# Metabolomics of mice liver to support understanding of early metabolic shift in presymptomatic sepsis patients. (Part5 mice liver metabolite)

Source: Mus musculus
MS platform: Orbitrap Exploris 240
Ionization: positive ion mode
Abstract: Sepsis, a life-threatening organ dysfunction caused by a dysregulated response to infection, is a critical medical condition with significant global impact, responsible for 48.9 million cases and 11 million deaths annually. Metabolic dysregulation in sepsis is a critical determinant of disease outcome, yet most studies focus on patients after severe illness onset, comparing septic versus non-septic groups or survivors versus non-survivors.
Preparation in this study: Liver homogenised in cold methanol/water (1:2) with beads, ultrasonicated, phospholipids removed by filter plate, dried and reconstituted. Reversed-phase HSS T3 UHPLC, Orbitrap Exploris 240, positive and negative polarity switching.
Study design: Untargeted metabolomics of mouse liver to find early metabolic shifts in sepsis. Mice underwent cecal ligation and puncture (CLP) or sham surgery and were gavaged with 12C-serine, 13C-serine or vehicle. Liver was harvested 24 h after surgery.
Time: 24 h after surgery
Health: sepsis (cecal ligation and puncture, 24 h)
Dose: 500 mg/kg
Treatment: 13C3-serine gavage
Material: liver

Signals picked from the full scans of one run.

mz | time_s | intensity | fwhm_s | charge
123.044 | 264 | 7.2e5 | 3 | -
189.073 | 264 | 6.3e5 | 8 | 1
147.044 | 264 | 5.3e5 | 3 | -
282.006 | 264 | 4.7e5 | 3 | -
269.113 | 264 | 3.8e5 | 3 | -
119.049 | 264 | 3.6e5 | 3 | -
204.063 | 264 | 3.4e5 | 3 | -
404.250 | 264 | 2.4e5 | 2 | -
318.120 | 264 | 2.0e5 | 3 | -
395.232 | 264 | 1.1e6 | 3 | 2
333.213 | 264 | 2.3e5 | 3 | -
349.632 | 264 | 2.1e5 | 3 | -
472.749 | 265 | 1.1e6 | 3 | 2
205.118 | 265 | 9.0e5 | 3 | 1
289.151 | 265 | 6.5e5 | 3 | -
187.108 | 265 | 6.0e5 | 3 | -
134.081 | 265 | 2.5e5 | 3 | -
388.255 | 265 | 2.3e5 | 3 | -
220.097 | 265 | 2.2e5 | 2 | -
331.234 | 265 | 2.0e5 | 3 | -
207.080 | 266 | 7.2e5 | 3 | -
158.154 | 266 | 1.2e6 | 3 | 1
233.113 | 266 | 4.2e5 | 3 | -
258.181 | 266 | 3.9e5 | 3 | -
269.161 | 267 | 1.7e6 | 3 | 1
345.224 | 267 | 1.2e6 | 3 | 1
104.053 | 267 | 5.6e5 | 3 | -
310.176 | 268 | 2.0e6 | 4 | 1
258.108 | 268 | 1.4e6 | 3 | -
304.139 | 268 | 1.2e6 | 3 | -
126.066 | 268 | 9.7e5 | 3 | -
290.182 | 268 | 7.9e5 | 3 | -
144.066 | 268 | 3.0e5 | 3 | -
508.796 | 268 | 2.1e5 | 3 | -
236.113 | 268 | 1.8e6 | 3 | 1
186.076 | 268 | 9.8e5 | 3 | -
258.095 | 268 | 6.2e5 | 3 | -
126.055 | 268 | 3.3e5 | 3 | -
74.060 | 268 | 2.6e5 | 60 | -
138.055 | 268 | 2.2e5 | 3 | -
